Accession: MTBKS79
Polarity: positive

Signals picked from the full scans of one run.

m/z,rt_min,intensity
223.509,49.68,1.0e4
747.467,49.68,8.6e3
1100.714,49.72,3.8e4
1139.850,49.72,2.7e4
641.271,49.72,1.3e4
626.478,49.72,1.2e4
1139.697,49.72,9.7e3
336.326,49.75,1.1e4
1147.759,49.75,1.0e4
828.561,49.75,8.8e3
764.567,49.75,8.8e3
1218.777,49.78,2.8e4
539.624,49.78,1.3e4
610.274,49.78,1.1e4
824.545,49.81,3.7e4
1114.846,49.81,1.7e4
611.169,49.81,1.1e4
726.470,49.81,1.0e4
1140.582,49.81,1.0e4
382.029,49.84,3.4e4
308.000,49.84,3.3e4
802.560,49.84,2.1e4
782.570,49.84,1.6e4
555.175,49.84,1.4e4
1084.490,49.84,1.0e4
1060.512,49.87,1.4e4
359.751,49.87,1.0e4
117.590,49.91,1.5e4
1021.767,49.94,3.5e4
1102.615,49.94,1.1e4
810.436,49.94,9.3e3
1124.721,49.97,3.0e4
562.344,49.97,1.4e4
1164.653,49.97,1.2e4
615.404,49.97,1.2e4
1125.761,49.97,9.7e3
188.019,50.00,2.6e4
1136.831,50.00,2.1e4
266.232,50.00,1.3e4
713.503,50.00,9.9e3
1114.726,50.00,8.9e3
470.357,50.07,1.2e4
724.457,50.07,1.2e4
710.453,50.07,9.1e3
236.180,50.10,1.6e4
541.281,50.10,1.5e4
269.811,50.10,1.2e4
630.191,50.10,1.2e4
379.045,50.10,1.1e4
1115.850,50.13,1.4e4
1146.756,50.13,1.4e4
818.413,50.13,1.2e4
380.042,50.16,1.6e4
1137.835,50.16,1.5e4
512.416,50.16,1.4e4
376.021,50.19,2.2e4
1142.661,50.19,1.4e4
559.364,50.19,1.0e4
1123.793,50.19,8.7e3
1138.847,50.22,2.2e4
1107.674,50.26,1.2e4
733.596,50.26,9.0e3
463.130,50.26,8.8e3
308.000,50.29,3.3e4
188.019,50.29,3.0e4
1442.041,50.32,1.9e4
1340.837,50.32,1.7e4
1062.509,50.32,1.4e4
1118.764,50.32,1.3e4
537.150,50.32,1.1e4
574.491,50.32,1.0e4
826.560,50.35,4.9e4
309.998,50.35,2.7e4
366.272,50.35,2.1e4
366.275,50.35,1.5e4
377.047,50.35,1.3e4
826.543,50.35,1.2e4
468.390,50.35,1.2e4
826.517,50.35,9.9e3
223.510,50.35,9.0e3
366.282,50.39,2.3e4
1464.123,50.39,1.6e4
754.545,50.39,1.1e4
188.020,50.42,2.8e4
1441.037,50.42,2.7e4
732.593,50.42,2.4e4
1439.021,50.42,1.6e4
728.510,50.42,1.5e4
810.437,50.42,1.1e4
189.017,50.45,1.9e4
376.021,50.45,1.7e4
732.500,50.45,1.4e4
1176.695,50.45,1.2e4
1341.843,50.45,1.2e4
608.268,50.45,1.2e4
703.213,50.45,1.1e4
829.581,50.45,1.1e4
497.111,50.45,1.0e4
117.589,50.48,1.4e4
1086.510,50.48,1.3e4
